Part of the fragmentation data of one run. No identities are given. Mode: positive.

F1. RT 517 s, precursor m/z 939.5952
(135.0048 2) | (158.9678 4) | (159.9694 1) | (184.0715 1) | (200.9521 2) | (226.9501 5) | (268.9354 1) | (301.1705 1) | (303.0782 2) | (310.9243 1) | (324.8741 1) | (326.9150 1) | (352.8764 1) | (352.9176 1) | (362.9360 2) | (394.9041 1) | (396.8925 1) | (404.9175 1) | (415.1815 1) | (420.7762 1) | (456.3315 1) | (488.7935 1) | (514.3706 1) | (514.8763 1) | (524.2147 1) | (527.3068 1) | (601.3734 1) | (639.3904 1) | (661.3866 2) | (708.8198 1) | (875.5516 1) | (879.4988 1) | (928.7617 1) | (937.5529 2) | (937.6140 1) | (939.5938 100)

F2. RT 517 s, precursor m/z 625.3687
(149.0251 8) | (200.9531 3) | (226.9477 4) | (303.0836 100) | (304.0871 16) | (477.9955 3) | (540.0083 6) | (621.9263 4) | (622.0255 41) | (623.0336 11)

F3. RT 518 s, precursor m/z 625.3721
(149.0212 10) | (167.9998 3) | (200.9491 6) | (226.9522 8) | (243.9416 3) | (245.0886 5) | (287.9498 3) | (303.0820 100) | (304.0847 14) | (331.9512 3) | (353.9582 4) | (393.9689 7) | (413.9722 4) | (415.9757 4) | (455.9875 6) | (475.9886 6) | (477.9855 8) | (540.0035 20) | (540.9974 7) | (558.0278 5) | (559.0203 3) | (622.0294 89) | (623.0345 30) | (623.4120 4) | (623.4881 4)

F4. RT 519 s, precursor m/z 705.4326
(149.0233 4) | (184.0755 7) | (226.9556 10) | (303.0834 100) | (304.0891 14) | (305.0844 4) | (705.4431 11)

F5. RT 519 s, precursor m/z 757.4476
(146.9786 1) | (149.0233 3) | (151.0717 1) | (158.9630 3) | (184.0428 2) | (184.0722 11) | (200.9505 3) | (216.9243 5) | (226.9512 6) | (245.0916 1) | (270.9817 2) | (303.0851 14) | (304.0844 2) | (317.0918 2) | (320.8577 1) | (359.1404 6) | (359.2277 1) | (361.1557 1) | (420.8639 2) | (420.8922 2) | (421.2371 2) | (445.0763 2) | (445.1817 15) | (446.1883 3) | (447.1943 2) | (450.3450 1) | (501.2087 6) | (502.2157 2) | (553.3744 2) | (573.4534 1) | (691.4817 1) | (692.4835 2) | (701.3958 1) | (755.3772 2) | (755.4841 3) | (757.4520 100)

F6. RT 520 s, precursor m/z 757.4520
(153.1364 5) | (158.9603 5) | (165.0005 3) | (174.9526 3) | (184.0755 18) | (184.8885 3) | (200.9517 5) | (216.9147 7) | (216.9354 5) | (226.9489 10) | (237.1077 3) | (284.9142 4) | (294.9386 3) | (303.0825 14) | (317.0862 4) | (352.8047 6) | (352.9153 4) | (359.1454 11) | (360.1579 4) | (366.8754 3) | (419.3568 3) | (419.3944 3) | (445.1816 20) | (446.1714 8) | (459.2769 3) | (475.3164 4) | (501.2162 13) | (502.2175 4) | (593.1877 3) | (691.4990 8) | (692.4958 3) | (701.3969 3) | (754.4995 3) | (755.4445 4) | (755.5382 4) | (757.4427 100)

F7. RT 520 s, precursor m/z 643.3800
(128.9576 4) | (134.9904 7) | (151.1119 5) | (176.0649 4) | (200.9436 7) | (216.9256 5) | (226.9338 5) | (230.0783 4) | (252.8806 5) | (270.9883 4) | (301.1363 7) | (303.0841 96) | (304.0897 23) | (311.1215 4) | (312.2976 5) | (313.1713 4) | (320.8543 4) | (327.2262 4) | (333.2282 8) | (336.9553 5) | (341.3057 5) | (357.1979 5) | (360.2172 4) | (362.2329 4) | (365.2273 7) | (387.1517 6) | (582.4355 4) | (605.4226 5) | (640.4022 5) | (640.4553 4) | (641.3150 11) | (641.4046 66) | (641.4845 14) | (643.3770 100)

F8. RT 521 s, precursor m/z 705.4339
(149.0243 5) | (158.9652 9) | (174.9537 3) | (184.0734 22) | (200.9552 6) | (226.8688 3) | (226.9518 25) | (303.0850 100) | (304.0558 5) | (304.0850 12) | (306.0782 3) | (362.9252 3) | (411.2648 3) | (702.4857 6) | (703.5101 8) | (705.4362 11)

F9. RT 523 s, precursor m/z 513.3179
(107.9652 2) | (149.0241 10) | (158.9629 2) | (184.8521 2) | (184.8850 4) | (208.0770 2) | (245.0809 5) | (283.2596 3) | (303.0869 21) | (304.0896 5) | (305.0869 2) | (318.8042 2) | (398.3097 2) | (457.2550 5) | (472.2744 2) | (510.5349 2) | (513.3132 100)

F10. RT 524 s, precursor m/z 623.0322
(149.0215 7) | (158.9674 4) | (163.0344 4) | (184.8382 5) | (200.9517 5) | (216.9239 17) | (226.9516 9) | (235.1169 5) | (303.0213 6) | (303.0863 71) | (304.0735 5) | (331.9572 6) | (335.2253 8) | (352.9040 10) | (393.9746 12) | (413.9789 6) | (455.9595 5) | (455.9934 5) | (457.9906 6) | (475.9874 7) | (477.9892 22) | (478.9888 6) | (539.9154 6) | (539.9569 10) | (540.0069 54) | (540.9764 9) | (541.0182 8) | (551.3258 5) | (557.9789 5) | (558.0161 12) | (619.4591 5) | (620.4680 9) | (620.5383 8) | (621.3763 5) | (621.4271 14) | (623.0314 100)

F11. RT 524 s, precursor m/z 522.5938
(158.9749 3) | (182.8959 4) | (184.8919 11) | (225.1065 4) | (252.8669 8) | (270.2980 3) | (270.3209 6) | (298.3465 4) | (299.3568 3) | (519.3883 4) | (520.5857 3) | (522.5937 100)

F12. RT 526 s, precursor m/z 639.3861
(149.0254 17) | (157.1085 3) | (174.9586 6) | (200.9548 16) | (226.8797 3) | (226.9578 7) | (283.2599 11) | (301.1378 5) | (303.0829 100) | (304.0884 19) | (305.0974 4) | (311.2716 7) | (359.1436 6) | (636.4869 5) | (637.4078 5)

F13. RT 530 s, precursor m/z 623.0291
(158.9661 8) | (216.9228 17) | (226.9546 19) | (227.9882 10) | (269.9375 9) | (274.9332 13) | (287.9373 12) | (289.9476 12) | (291.9337 9) | (303.0795 25) | (329.9539 9) | (331.9540 15) | (332.9416 8) | (351.9609 10) | (353.9517 12) | (371.9596 11) | (393.9735 34) | (411.9853 9) | (413.9811 24) | (415.9716 15) | (455.9867 24) | (457.9696 12) | (475.9837 19) | (476.9942 12) | (477.9828 66) | (478.9950 8) | (539.9247 12) | (540.0068 100) | (540.9500 10) | (540.9998 15) | (558.0113 31) | (619.4189 13) | (620.4769 11) | (621.4260 14) | (621.4685 14) | (623.0319 98)

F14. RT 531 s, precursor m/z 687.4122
(149.0254 8) | (158.9615 5) | (184.0711 10) | (185.0798 3) | (200.9370 4) | (200.9561 4) | (205.0825 3) | (218.9110 3) | (226.9543 9) | (303.0164 3) | (303.0825 100) | (304.0891 16) | (341.1702 5) | (359.1505 4) | (685.4006 4) | (685.4982 12)

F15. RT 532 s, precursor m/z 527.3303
(107.0841 5) | (135.0096 10) | (147.0319 5) | (148.9826 8) | (149.0249 32) | (158.9651 17) | (169.0939 6) | (184.8891 14) | (200.9458 7) | (226.9572 8) | (245.0705 13) | (252.8763 10) | (303.0872 77) | (304.0901 11) | (305.0952 6) | (487.3025 5) | (524.5700 6) | (524.6002 9) | (527.3307 100)

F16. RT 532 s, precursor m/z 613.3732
(135.0094 5) | (149.0265 6) | (158.9610 6) | (181.1563 3) | (200.9526 5) | (206.8867 3) | (226.9419 7) | (242.9384 3) | (257.2507 7) | (270.9815 4) | (275.2300 6) | (283.2650 4) | (284.2789 4) | (294.8672 3) | (303.0807 100) | (304.0925 14) | (311.2961 14) | (312.2994 3) | (313.1802 3) | (317.2144 3) | (359.2080 5) | (611.3869 3) | (613.3663 39)

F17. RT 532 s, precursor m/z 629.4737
(200.9580 9) | (226.9547 5) | (234.1345 5) | (279.2159 7) | (303.0832 30) | (304.0896 12) | (319.0545 5) | (319.1593 13) | (319.2186 26) | (320.2215 8) | (321.2348 6) | (323.2209 6) | (333.2382 84) | (334.2440 24) | (337.2325 9) | (347.2222 6) | (349.2195 6) | (349.2586 5) | (351.2480 12) | (493.4036 5) | (571.2679 5) | (626.3337 7) | (626.4126 21) | (627.3872 87) | (627.8956 5) | (629.4758 100)

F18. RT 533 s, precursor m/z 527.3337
(149.0270 6) | (158.0387 1) | (158.9586 2) | (184.8907 3) | (200.9555 2) | (226.9467 1) | (228.0838 1) | (245.0922 1) | (252.8738 2) | (288.2695 1) | (295.1136 1) | (303.0830 18) | (304.0501 2) | (304.0808 2) | (320.8682 2) | (471.2708 3) | (472.2777 1) | (473.2774 1) | (524.4175 1) | (524.6218 2) | (525.4085 1) | (527.3325 100)

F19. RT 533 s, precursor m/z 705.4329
(149.0280 3) | (226.9444 3) | (303.0833 100) | (304.0867 14) | (705.4307 11)

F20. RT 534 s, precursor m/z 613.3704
(95.0883 10) | (125.1047 8) | (135.0037 10) | (140.0697 6) | (149.0240 8) | (150.1293 7) | (158.9515 6) | (163.1318 5) | (200.9538 10) | (202.9570 7) | (206.9014 6) | (257.2460 20) | (270.9769 7) | (302.1907 6) | (303.0845 100) | (304.0862 19) | (305.0941 5) | (311.2868 12) | (312.3013 7) | (357.1326 5) | (357.1750 5) | (362.3600 5) | (485.3523 5) | (575.4083 5) | (610.4607 5) | (611.3755 10) | (611.4113 7) | (611.4850 6) | (613.3685 73)

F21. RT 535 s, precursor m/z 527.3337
(149.0231 8) | (158.9672 3) | (184.8886 5) | (185.8860 2) | (207.2190 1) | (225.9094 2) | (226.9550 2) | (245.0775 5) | (247.0004 2) | (247.0228 2) | (248.0335 2) | (252.8713 4) | (253.8712 2) | (256.9081 2) | (303.0163 2) | (303.0868 21) | (304.0829 2) | (304.1112 2) | (471.2558 2) | (524.3888 1) | (524.5974 2) | (527.3310 100)

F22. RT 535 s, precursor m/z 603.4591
(122.9421 2) | (133.0687 3) | (148.0273 2) | (192.9265 3) | (200.9448 8) | (209.1171 11) | (210.1015 3) | (210.1235 3) | (226.9433 3) | (249.1480 4) | (264.1164 2) | (270.9821 2) | (291.1943 13) | (292.2032 3) | (303.0897 4) | (319.2313 6) | (320.2305 4) | (321.2205 3) | (325.2000 3) | (328.8999 3) | (331.2193 2) | (333.2405 4) | (343.2165 2) | (347.2168 4) | (349.2268 13) | (394.7773 2) | (489.2553 2) | (532.4731 3) | (564.4521 3) | (601.4468 11) | (603.4551 100)

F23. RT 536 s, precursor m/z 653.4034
(149.0221 11) | (156.9836 4) | (158.9736 8) | (174.9492 8) | (203.1218 4) | (216.9205 5) | (226.9496 11) | (244.9809 10) | (245.0805 5) | (272.0226 4) | (284.8303 4) | (298.3014 4) | (302.9943 4) | (303.0833 100) | (304.0410 5) | (304.0890 16) | (305.0920 4) | (310.9333 4) | (311.8739 4) | (359.1271 8) | (359.1552 7) | (378.8170 5) | (544.2755 4) | (599.3707 5) | (601.3516 4) | (650.4890 9) | (651.3871 6) | (651.4363 10)

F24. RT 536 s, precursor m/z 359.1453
(106.0894 5) | (149.0258 15) | (247.0210 5) | (303.0822 16) | (357.1353 5) | (359.1467 100)

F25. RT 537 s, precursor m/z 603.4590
(127.0861 5) | (135.0023 11) | (158.9710 5) | (184.8832 7) | (192.9172 9) | (200.9513 12) | (209.1127 20) | (223.1185 5) | (226.9390 6) | (291.1955 23) | (292.1988 11) | (302.8515 5) | (305.0853 6) | (307.1514 6) | (319.1824 9) | (321.2309 5) | (336.9129 5) | (347.2222 13) | (349.2322 22) | (600.4409 5) | (601.4435 25) | (601.5208 15) | (603.4542 100)

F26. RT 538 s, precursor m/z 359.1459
(303.0788 19) | (304.0776 5) | (359.1475 100)

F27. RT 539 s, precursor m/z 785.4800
(158.9675 11) | (174.9499 15) | (176.0612 7) | (184.0748 62) | (195.0049 7) | (200.9507 38) | (214.0992 6) | (216.9284 10) | (226.9216 6) | (226.9505 41) | (232.9029 9) | (242.9444 11) | (244.9599 6) | (244.9815 8) | (252.8793 9) | (262.1253 8) | (294.9431 6) | (303.0030 7) | (303.0816 26) | (310.9240 31) | (311.9377 7) | (326.9003 7) | (341.3019 7) | (359.1461 9) | (360.1472 10) | (378.9135 18) | (445.1830 19) | (446.1624 8) | (501.2109 10) | (719.5038 6) | (782.0536 6) | (782.1917 11) | (783.1111 13) | (783.1815 29) | (783.5930 7) | (785.4790 100)

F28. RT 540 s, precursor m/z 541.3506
(135.0035 18) | (146.9996 5) | (149.0197 6) | (149.0427 4) | (158.9646 7) | (184.8858 6) | (200.9534 100) | (222.9200 5) | (226.9515 11) | (257.2596 6) | (264.2720 8) | (283.2540 5) | (303.0821 39) | (304.0966 11) | (305.0982 5) | (311.2878 4) | (312.2943 5) | (336.9118 4) | (539.3481 5) | (539.4316 5) | (541.3482 85)

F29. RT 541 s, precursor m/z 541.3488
(135.0008 8) | (149.0242 11) | (184.8632 2) | (200.9049 5) | (200.9536 41) | (205.0878 3) | (226.9572 5) | (245.0721 2) | (246.0725 3) | (252.8740 5) | (256.2639 6) | (257.2632 4) | (258.2796 2) | (294.8721 2) | (303.0851 36) | (304.0930 7) | (311.2883 2) | (333.2024 2) | (485.2789 4) | (486.2687 2) | (541.3461 100)

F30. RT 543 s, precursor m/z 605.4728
(107.9641 4) | (121.1034 5) | (134.9984 5) | (169.0641 4) | (200.9544 74) | (209.1104 5) | (252.8819 6) | (263.1597 5) | (291.1977 9) | (293.2135 5) | (333.2375 5) | (336.9248 8) | (347.2159 11) | (348.2289 5) | (349.2389 8) | (350.2325 8) | (541.2712 5) | (602.4485 6) | (603.4496 34) | (605.4688 100)

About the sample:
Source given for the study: animalia
Acquired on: maXis
Preparation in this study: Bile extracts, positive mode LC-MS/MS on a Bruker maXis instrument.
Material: bile
Method: positive mode LC-MS/MS, maXis
Data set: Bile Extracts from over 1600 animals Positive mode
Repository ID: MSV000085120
